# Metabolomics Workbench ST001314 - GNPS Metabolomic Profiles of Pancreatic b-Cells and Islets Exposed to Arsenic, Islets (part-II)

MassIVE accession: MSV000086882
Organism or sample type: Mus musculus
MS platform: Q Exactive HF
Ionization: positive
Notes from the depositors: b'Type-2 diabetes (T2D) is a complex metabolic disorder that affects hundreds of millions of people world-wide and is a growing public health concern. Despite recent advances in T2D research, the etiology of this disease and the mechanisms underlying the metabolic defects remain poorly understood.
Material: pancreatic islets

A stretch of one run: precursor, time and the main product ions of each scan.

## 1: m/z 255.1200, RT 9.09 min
60.9840 4
84.9596 18
98.9841 6
144.9976 14
196.9203 16
198.9262 5
203.9407 7
208.9567 8
214.9293 18
230.9596 5
240.9364 27
241.0778 6
241.9429 12
255.1171 100

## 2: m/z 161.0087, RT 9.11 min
96.9375 20
113.0190 15
114.9481 13
115.0144 100
119.0184 8
127.0344 43
129.0301 89
132.9580 24
133.0250 19
146.9728 15
146.9923 20
147.0187 12
147.0406 9
159.0130 30

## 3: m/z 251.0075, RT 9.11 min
84.9596 7
98.9841 21
188.9690 35
192.9636 15
204.9644 8
205.0099 20
206.9797 100
218.9796 31
220.9935 9
223.0136 42
224.9922 19
236.9899 70
241.0229 39
243.0012 9

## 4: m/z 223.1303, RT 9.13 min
84.9597 23
90.9472 10
105.9352 6
145.9662 15
149.9619 8
162.9967 8
163.0303 7
163.9770 18
177.9645 28
177.9948 6
191.0258 7
191.1041 85
195.9793 8
223.1323 100

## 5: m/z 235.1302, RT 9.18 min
56.9650 1
84.9597 2
100.9908 4
119.0019 3
145.0173 2
163.0277 11
179.1074 2
181.0390 2
189.0436 8
207.0541 22
217.8989 1
220.9833 3
221.9795 2
235.1310 100

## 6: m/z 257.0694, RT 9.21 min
84.9597 26
200.9186 12
204.9501 8
210.9510 21
211.0614 10
214.9338 14
216.9126 21
224.9189 12
229.0747 81
234.9258 12
242.9288 100
243.0445 18
244.0484 14
247.0844 23

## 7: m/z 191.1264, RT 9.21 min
72.9370 37
103.9392 64
116.9752 34
121.9498 35
132.9585 69
132.9702 52
147.0173 51
147.9655 100
150.9678 49
159.0129 42
160.9624 51
164.9769 41
165.9758 53
178.9694 65

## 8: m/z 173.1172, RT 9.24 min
80.9450 7
96.9625 4
98.9555 4
112.9710 3
116.9660 7
130.9818 11
141.0023 3
144.9974 7
156.9974 7
159.0129 100
160.0140 7

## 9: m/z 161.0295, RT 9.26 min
96.9374 21
113.0184 14
114.9481 15
115.0144 100
116.9657 8
127.0343 43
129.0301 90
132.9577 23
133.0246 18
146.9730 17
146.9928 20
147.0184 12
147.0406 10
159.0130 31

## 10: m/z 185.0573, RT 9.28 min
84.9598 7
88.9524 100
104.9482 8
106.9632 28
120.9785 10
124.9741 5
138.9892 14
152.9688 9

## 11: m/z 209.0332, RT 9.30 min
84.9596 100
98.9865 7
100.9583 2
101.9861 2
102.9701 15
116.9996 4
120.9806 3
144.9903 13
149.0118 3
162.9992 36
177.0114 4
181.0067 4

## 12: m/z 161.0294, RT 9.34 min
96.9374 21
113.0187 15
114.9481 16
115.0144 100
116.9659 8
127.0343 43
129.0301 89
132.9580 22
133.0248 22
146.9731 18
146.9929 18
147.0191 11
147.0410 10
159.0130 27

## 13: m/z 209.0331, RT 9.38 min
84.9596 100
98.9865 7
100.9587 3
101.9866 2
102.9700 14
116.9996 4
120.9810 4
144.9907 13
149.0117 3
163.0008 35
177.0096 5
181.0083 4

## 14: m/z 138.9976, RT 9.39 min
75.0997 18
82.9462 8
95.0088 6
95.0850 8
96.9621 15
97.0399 5
99.0032 6
113.0187 100
123.0559 5
123.0795 5
127.0345 91

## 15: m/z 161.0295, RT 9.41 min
96.9374 21
113.0188 15
114.9481 16
115.0144 100
116.9656 9
127.0345 45
129.0302 93
132.9581 24
133.0248 19
146.9732 20
146.9930 15
147.0185 12
147.0408 10
159.0131 29

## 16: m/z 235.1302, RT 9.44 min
84.9593 13
100.9914 14
119.0018 15
145.0180 13
163.0274 37
179.1076 9
181.0397 6
189.0429 41
203.1029 14
207.0104 7
207.0538 99
220.9860 13
221.9780 8
235.1310 100

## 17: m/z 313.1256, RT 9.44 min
101.6504 3
105.3053 3
192.5267 3
195.3650 3
209.0777 19
213.0715 13
313.1231 100

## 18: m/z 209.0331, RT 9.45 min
83.0489 7
84.9596 100
98.9865 7
100.9580 2
101.9858 2
102.9702 15
116.9995 3
120.9808 4
144.9906 12
149.0118 3
162.9993 32
177.0092 5
181.0060 5

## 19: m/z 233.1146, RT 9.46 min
84.9594 7
156.9908 4
171.0080 7
172.9506 10
175.0002 12
182.9024 4
186.9958 4
187.0288 7
189.0166 22
201.0182 12
204.9700 5
205.0092 34
219.0280 73
233.1182 100

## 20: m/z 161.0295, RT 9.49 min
96.9376 23
113.0188 15
114.9485 15
115.0144 100
116.9655 8
127.0345 42
129.0302 97
132.9583 25
133.0248 19
146.9737 18
146.9935 17
147.0190 12
147.0419 8
159.0130 29

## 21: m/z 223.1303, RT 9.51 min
84.9595 19
90.9476 7
145.9665 15
149.9621 10
162.9972 9
163.0291 11
163.9774 19
177.9650 36
177.9944 7
191.0251 10
191.1045 39
191.9819 7
195.9795 10
223.1323 100

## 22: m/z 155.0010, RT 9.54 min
60.0808 5
80.9923 3
90.9034 3
95.0082 5
99.0033 11
106.9436 7
108.9589 8
109.1012 2
111.0232 2
113.0188 100
123.0028 8
127.0344 10
140.9417 3
141.0133 56

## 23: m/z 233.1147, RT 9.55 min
84.9604 5
156.9916 4
171.0074 3
172.9519 5
175.0008 8
186.9651 3
187.0020 4
187.0329 3
189.0163 17
190.9583 3
201.0177 10
205.0089 24
219.0277 46
233.1147 100

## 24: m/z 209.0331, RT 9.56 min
84.9596 100
98.9866 7
100.9584 2
101.9867 3
102.9701 14
117.0002 3
120.9807 4
135.0115 2
144.9909 14
149.0121 3
163.0014 35
177.0120 5
181.0082 4

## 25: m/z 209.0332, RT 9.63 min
84.9597 100
98.9865 8
101.9869 2
102.9702 15
116.9997 4
120.9806 4
144.9914 15
149.0121 2
163.0017 35
177.0094 5
181.0106 4

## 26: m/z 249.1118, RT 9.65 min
84.9597 4
98.9843 13
173.0480 20
188.9693 18
191.0588 100
192.9630 7
205.0120 11
205.0743 18
206.9794 46
209.0687 30
218.9807 16
220.9957 4
223.0789 7
236.9913 33

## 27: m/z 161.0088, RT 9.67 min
96.9376 22
113.0187 13
114.9482 14
115.0146 100
116.9654 7
127.0345 42
129.0303 89
132.9580 23
133.0249 18
146.9737 18
146.9936 16
147.0190 11
147.0414 9
159.0131 25

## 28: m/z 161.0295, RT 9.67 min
96.9376 21
113.0188 15
114.9482 15
115.0145 100
119.0185 6
127.0345 42
129.0303 96
132.9579 22
133.0252 21
146.9738 16
146.9935 15
147.0195 11
147.0414 10
159.0133 23

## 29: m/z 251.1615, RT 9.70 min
84.9596 7
98.9842 27
174.9535 9
188.9692 38
191.0596 16
192.9636 15
204.9645 8
205.0117 19
206.9797 100
207.9807 10
218.9803 35
220.9947 9
222.9757 6
236.9907 71

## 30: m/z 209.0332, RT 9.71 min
84.9596 100
98.9865 9
100.9587 3
101.9864 2
102.9699 9
116.9994 4
144.9906 20
149.0123 2
162.9996 24
177.0085 3

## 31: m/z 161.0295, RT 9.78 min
96.9376 19
113.0188 16
114.9485 14
115.0146 100
116.9658 7
127.0345 43
129.0302 97
132.9582 22
133.0250 20
146.9738 17
146.9934 13
147.0191 10
147.0460 11
159.0133 22

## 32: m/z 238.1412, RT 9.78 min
74.8963 3
84.9600 12
90.9766 4
193.9658 9
194.9604 3
205.9654 4
209.9617 3
210.9552 3
220.1414 3
223.9759 12
224.9719 12
225.0417 5
238.1433 100

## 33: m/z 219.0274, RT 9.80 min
84.9597 6
156.9903 4
172.9857 4
175.0019 13
177.0907 3
178.0552 4
186.9997 15
190.9946 17
191.0584 5
200.9230 2
203.1426 4
205.0114 100
206.0127 2
219.0238 16

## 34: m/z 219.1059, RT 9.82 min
84.9597 4
90.9765 15
106.0863 5
165.0478 100
166.0507 3
175.0293 2
180.0343 3
203.0633 14

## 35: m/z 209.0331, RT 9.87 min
84.9596 100
98.9866 8
100.9579 2
102.9701 16
117.0001 4
120.9808 4
144.9907 14
149.0113 3
163.0009 35
177.0113 6
181.0079 4

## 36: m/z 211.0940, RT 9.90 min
80.9481 15
84.9598 16
86.9551 10
123.0426 12
132.9028 12
133.1022 7
150.9695 13
151.1130 9
153.0534 28
179.1059 7
181.0496 27
193.1238 9
196.9988 19
211.0922 100

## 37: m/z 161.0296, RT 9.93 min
96.9374 20
113.0186 15
114.9479 14
115.0144 100
116.9650 5
127.0344 44
129.0301 96
132.9580 21
133.0247 20
146.9733 17
146.9931 13
147.0187 10
147.0409 10
159.0130 24

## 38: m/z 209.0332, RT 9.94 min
84.9596 100
98.9866 8
100.9587 2
101.9861 2
102.9700 14
116.9997 4
120.9807 3
135.0122 2
144.9911 14
149.0122 2
163.0014 35
177.0102 5
181.0088 5

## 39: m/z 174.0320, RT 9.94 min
98.9593 17
114.9640 8
116.9659 6
117.9659 8
130.9814 5
131.9818 10
132.0805 10
132.9786 5
145.9978 7
157.9979 7
159.0145 11
160.0139 100
161.0099 36
174.0309 7

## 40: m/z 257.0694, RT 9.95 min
84.9595 36
200.9182 14
203.0954 7
204.9500 9
210.9498 36
214.9340 15
216.9136 16
224.9190 13
228.9604 12
229.0751 16
234.9221 14
242.9283 100
243.9311 8
247.0840 27

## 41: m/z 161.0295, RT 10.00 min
96.9376 23
113.0188 15
114.9481 13
115.0145 100
116.9654 6
127.0344 41
129.0301 91
132.9580 22
133.0249 20
146.9738 17
146.9933 10
147.0191 10
147.0415 8
159.0129 20

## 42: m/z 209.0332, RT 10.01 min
84.9596 100
98.9864 7
100.9582 2
101.9863 2
102.9701 15
116.9998 4
120.9804 3
144.9904 15
149.0115 3
163.0012 35
177.0082 5
181.0091 4

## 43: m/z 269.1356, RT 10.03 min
70.9834 2
84.9595 13
96.0857 3
121.0650 2
123.0418 6
181.0851 2
195.0986 3
197.0771 3
210.8988 3
222.9007 8
222.9750 6
228.9089 4
240.9072 14
269.1372 100

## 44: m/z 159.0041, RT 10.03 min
96.9375 20
113.0188 15
114.9483 13
115.0145 100
116.9661 6
119.0183 6
127.0344 46
129.0302 93
132.9581 22
133.0250 18
146.9736 17
146.9932 11
147.0188 10
147.0409 11

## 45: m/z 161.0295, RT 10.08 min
96.9375 21
113.0187 15
114.9483 14
115.0144 100
119.0183 8
127.0345 43
129.0302 97
132.9581 21
133.0247 22
146.9731 16
146.9928 11
147.0179 10
147.0403 10
159.0131 20

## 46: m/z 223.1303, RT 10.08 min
84.9598 30
90.9478 14
105.9347 12
145.9664 31
149.9619 11
162.9947 12
163.0287 14
163.9764 31
177.9647 52
177.9945 11
191.0235 13
191.1043 28
195.9786 13
223.1327 100

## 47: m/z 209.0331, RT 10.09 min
84.9595 100
98.9865 7
100.9580 2
101.9863 2
102.9701 15
116.9996 4
120.9804 4
135.0119 2
144.9906 12
149.0113 2
162.9990 33
177.0095 5
181.0065 4

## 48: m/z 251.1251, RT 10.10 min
98.9843 23
140.9992 5
188.9682 25
192.9643 10
204.9650 5
205.0104 14
206.9794 69
207.9797 5
218.9801 25
219.0515 15
220.9926 6
222.9735 5
236.9907 47
251.1228 100

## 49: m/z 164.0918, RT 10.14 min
72.9371 24
74.9527 15
88.9683 30
90.9476 27
99.9350 33
101.0082 14
104.9633 100
105.9348 17
117.9458 38
118.9425 15
119.0188 51
122.9738 22
132.9581 27
150.9687 26

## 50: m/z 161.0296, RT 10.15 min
96.9375 23
113.0187 17
114.9484 14
115.0145 100
119.0182 6
127.0344 43
129.0302 98
132.9584 23
133.0247 17
146.9733 17
146.9930 11
147.0181 11
147.0408 11
159.0126 19

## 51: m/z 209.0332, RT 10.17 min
84.9596 100
98.9866 8
100.9588 2
101.9873 2
102.9702 15
117.0003 4
120.9803 4
144.9905 12
149.0115 3
162.9992 34
177.0109 5
181.0096 4

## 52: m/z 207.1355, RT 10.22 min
84.9598 34
98.9595 39
142.9492 18
146.9665 16
146.9953 9
160.9596 40
164.9768 19
165.0071 18
178.9567 30
179.9564 9
192.9669 24
193.0049 8
193.9720 7
207.1355 100

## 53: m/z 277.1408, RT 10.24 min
84.9598 3
123.0418 7
165.0504 3
189.0488 2
203.0642 17
203.1043 3
235.0352 16
244.9277 1
245.0757 3
248.9368 1
262.9303 2
262.9897 1
263.0608 3
277.1411 100

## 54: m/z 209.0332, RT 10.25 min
84.9596 100
98.9862 6
100.9589 3
102.9701 16
117.0005 4
120.9807 5
144.9904 10
149.0117 3
162.9987 31
177.0115 4
181.0064 4

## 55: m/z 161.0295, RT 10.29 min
96.9377 19
113.0188 15
114.9484 13
115.0145 100
119.0157 8
127.0345 44
129.0302 92
132.9582 21
133.0247 20
146.9735 17
146.9933 9
147.0180 9
147.0456 11
159.0128 18

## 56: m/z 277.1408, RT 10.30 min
84.9597 5
123.0421 4
165.0500 5
189.0494 3
203.0631 35
203.1026 4
231.0538 3
235.0348 34
236.0440 2
245.0779 9
248.9370 2
262.9312 4
263.0667 5
277.1410 100

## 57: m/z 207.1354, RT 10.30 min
84.9596 36
98.9595 43
128.9566 9
142.9501 22
146.9672 20
146.9959 11
160.9597 38
164.9767 17
165.0064 11
178.9571 39
179.9530 9
192.9682 36
193.9737 10
207.1356 100

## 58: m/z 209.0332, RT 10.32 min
84.9595 100
98.9866 6
100.9581 3
102.9701 16
117.0002 4
120.9809 4
144.9904 11
149.0098 3
162.9991 35
177.0107 6
181.0078 4

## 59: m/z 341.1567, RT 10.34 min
121.0617 56
123.0415 100
137.0575 77
154.1237 25
155.0313 13
164.0815 20
171.1504 23
177.0471 42
179.0684 17
196.0718 21
211.0937 48
309.1027 23
327.1114 27
341.1566 57

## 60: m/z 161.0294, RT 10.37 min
96.9376 19
113.0187 15
114.9482 14
115.0144 100
119.0180 5
127.0344 44
129.0301 94
132.9581 23
133.0249 19
146.9707 18
146.9930 7
147.0176 9
147.0405 10
159.0129 18

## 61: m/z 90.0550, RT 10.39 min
72.0807 100
90.0551 18

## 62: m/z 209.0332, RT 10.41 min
84.9596 100
98.9864 7
100.9584 3
101.9856 2
102.9701 14
117.0003 4
120.9806 3
144.9904 15
149.0121 3
163.0008 32
177.0100 5
181.0062 4

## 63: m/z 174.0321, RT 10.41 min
98.9594 22
114.9641 9
116.9662 5
117.9662 7
130.9821 5
131.9816 10
132.0808 11
145.9979 7
157.9978 7
159.0150 12
160.0141 100
160.9634 7
161.0103 38
174.0321 7

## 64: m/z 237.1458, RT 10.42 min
84.9597 19
90.9769 15
163.0015 14
174.9550 19
179.1071 16
190.9961 34
192.9642 58
204.9652 29
205.0118 26
206.9805 15
208.9606 33
222.9748 98
223.9760 12
237.1497 100

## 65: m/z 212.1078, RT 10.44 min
83.0212 29
84.9594 100
88.0753 20
88.9528 36
102.9698 18
116.9859 16
134.9964 29
153.0538 45
168.9742 49
180.1360 39
181.0490 50
182.9888 18
198.9869 76
212.1056 92

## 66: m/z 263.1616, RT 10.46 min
84.9596 100
164.0414 16
165.0482 25
174.8993 29
192.9101 35
210.9229 10
216.9510 66
218.9999 11
220.9083 13
231.0940 32
234.9608 58
248.9015 27
248.9688 31
249.1029 44

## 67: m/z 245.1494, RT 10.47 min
84.9596 4
157.0975 10
183.9119 53
185.9277 6
198.9854 8
199.9435 16
201.9222 27
203.9382 13
213.9576 15
217.9537 32
219.9332 8
231.0497 7
231.9694 18
245.1501 100

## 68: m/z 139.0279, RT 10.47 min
56.9648 5
74.0963 100
74.9304 7
84.9594 10
88.9525 38
90.9517 11
96.0794 11
97.0075 5
106.9634 7
111.0230 27
114.0888 20
120.9623 6
121.0392 7
125.0387 51

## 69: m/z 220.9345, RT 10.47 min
84.9597 24
90.9765 78
106.0861 26
144.0817 10
169.0759 8
170.0834 20
174.9944 5
175.0275 13
180.0346 14
192.9890 9
203.0196 5
203.0632 100
207.0114 10
207.0540 5

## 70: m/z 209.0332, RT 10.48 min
84.9596 100
98.9866 7
100.9581 3
101.9863 2
102.9702 16
117.0002 3
120.9808 4
144.9910 13
149.0112 2
163.0001 35
177.0123 5
181.0082 4

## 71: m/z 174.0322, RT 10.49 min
98.9593 22
114.9638 8
116.9665 7
117.9660 7
131.9818 11
132.0808 11
132.9780 5
145.9973 7
157.9976 6
159.0151 11
160.0139 100
160.9635 6
161.0102 40
174.0312 7

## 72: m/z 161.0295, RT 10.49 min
96.9376 20
113.0190 16
114.9486 14
115.0145 100
119.0183 6
127.0346 40
129.0303 93
132.9586 21
133.0249 18
146.9737 18
146.9934 9
147.0175 10
147.0411 11
159.0129 16

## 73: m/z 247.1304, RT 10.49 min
84.9598 10
158.9277 10
176.9379 5
182.9034 4
183.9119 4
184.9106 6
189.0175 4
200.9479 5
204.9334 8
218.9560 4
219.0249 6
232.9272 19
233.0439 6
247.1307 100

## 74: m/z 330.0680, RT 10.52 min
84.9597 70
98.9847 14
102.9712 6
174.9928 3
270.0496 7
288.0568 20
298.0400 21
306.0688 7
315.8871 6
316.0519 100
317.0606 4
330.0695 8

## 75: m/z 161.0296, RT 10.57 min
96.9375 20
113.0187 15
114.9481 14
115.0144 100
119.0183 7
127.0345 44
129.0301 95
132.9583 23
133.0249 20
146.9710 18
146.9930 6
147.0178 10
147.0404 11
159.0128 15

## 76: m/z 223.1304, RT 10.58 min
84.9598 32
90.9473 12
145.9662 36
159.9821 13
162.9948 12
163.0276 16
163.9769 39
177.9636 51
177.9940 17
181.9873 12
191.0220 17
191.1033 25
195.9769 16
223.1329 100

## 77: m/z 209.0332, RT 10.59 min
84.9596 100
98.9865 7
100.9584 3
101.9855 2
102.9701 15
117.0000 4
120.9804 4
144.9904 13
149.0114 3
162.9595 2
162.9992 33
177.0104 6
181.0081 4

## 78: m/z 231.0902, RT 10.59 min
84.9598 7
184.9684 6
185.0078 5
185.0468 17
187.0205 7
198.9857 15
199.0229 9
199.1072 4
202.9653 5
203.0166 15
203.0579 100
217.0327 23
217.0756 9
221.0695 33

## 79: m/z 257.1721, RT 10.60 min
84.9596 40
186.9393 8
193.1193 25
200.9195 15
204.9487 10
210.9501 35
214.9330 18
216.9128 22
224.9195 10
225.1460 92
228.9616 14
234.9239 15
242.9289 100
257.1723 75

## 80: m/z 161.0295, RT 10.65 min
96.9374 21
113.0188 14
114.9481 14
115.0144 100
119.0185 6
127.0344 43
129.0301 97
132.9583 22
133.0248 22
146.9710 17
146.9928 5
147.0182 10
147.0411 11
159.0131 15

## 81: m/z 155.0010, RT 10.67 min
60.0809 7
80.9926 3
90.9031 3
95.0081 5
95.0857 2
99.0031 10
106.9433 9
108.9588 8
113.0187 100
122.9748 2
123.0029 9
127.0343 10
140.9410 3
141.0131 54

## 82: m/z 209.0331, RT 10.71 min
84.9595 100
98.9864 7
100.9578 3
101.9863 2
102.9701 16
116.9973 3
120.9807 4
144.9902 13
149.0107 2
162.9989 34
177.0107 6
181.0079 4

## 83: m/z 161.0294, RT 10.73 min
96.9375 19
113.0188 16
114.9483 13
115.0145 100
119.0182 5
127.0344 44
129.0302 92
132.9584 20
133.0249 21
146.9711 18
146.9932 6
147.0188 9
147.0410 9
159.0128 14

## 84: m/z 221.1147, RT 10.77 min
84.9595 24
90.9767 76
106.0860 26
144.0814 10
169.0761 5
170.0839 18
175.0290 11
180.0352 15
192.9880 9
203.0635 100
204.0667 7
207.0108 8
219.0525 5
221.1149 28

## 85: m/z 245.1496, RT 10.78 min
157.0972 11
183.9119 49
185.9276 5
198.9853 7
199.9432 12
201.9226 24
203.9380 11
213.1677 11
213.9588 14
217.9538 29
219.9341 7
231.0519 7
231.9696 14
245.1498 100

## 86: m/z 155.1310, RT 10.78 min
60.0809 7
80.9924 3
90.9032 3
95.0082 5
99.0030 11
106.9434 10
108.9590 9
111.0231 2
113.0187 100
122.9743 2
123.0029 8
127.0343 10
140.9415 3
141.0132 54

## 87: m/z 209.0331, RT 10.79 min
84.9596 100
98.9865 6
100.9582 3
102.9701 16
117.0002 4
120.9805 4
144.9903 12
149.0121 2
162.9988 32
177.0098 6
181.0081 4

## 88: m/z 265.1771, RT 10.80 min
84.9596 50
158.9285 22
190.9845 30
202.9842 50
204.1752 25
204.9334 21
207.1353 98
218.9465 20
220.9951 100
232.9269 79
233.0000 35
237.9067 37
250.9411 38
251.0064 55

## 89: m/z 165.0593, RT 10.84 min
84.9596 100
91.9389 2
102.9702 16
104.9479 9
104.9634 3
105.9648 3
106.9637 9
116.9858 7
120.0200 11
120.9808 6
121.0163 5
134.9964 8
138.0306 3
152.9691 2

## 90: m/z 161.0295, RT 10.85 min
96.9375 19
113.0189 14
114.9482 12
115.0146 100
119.0187 6
127.0345 43
129.0302 94
132.9585 20
133.0246 18
146.9712 16
146.9935 6
147.0173 9
147.0413 14
159.0134 15

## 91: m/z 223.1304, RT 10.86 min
84.9592 15
90.9480 9
127.9570 10
145.9666 25
149.0237 8
149.0606 8
149.9616 9
163.0287 12
163.9771 25
177.9639 32
177.9948 10
191.0229 8
191.1038 9
223.1318 100
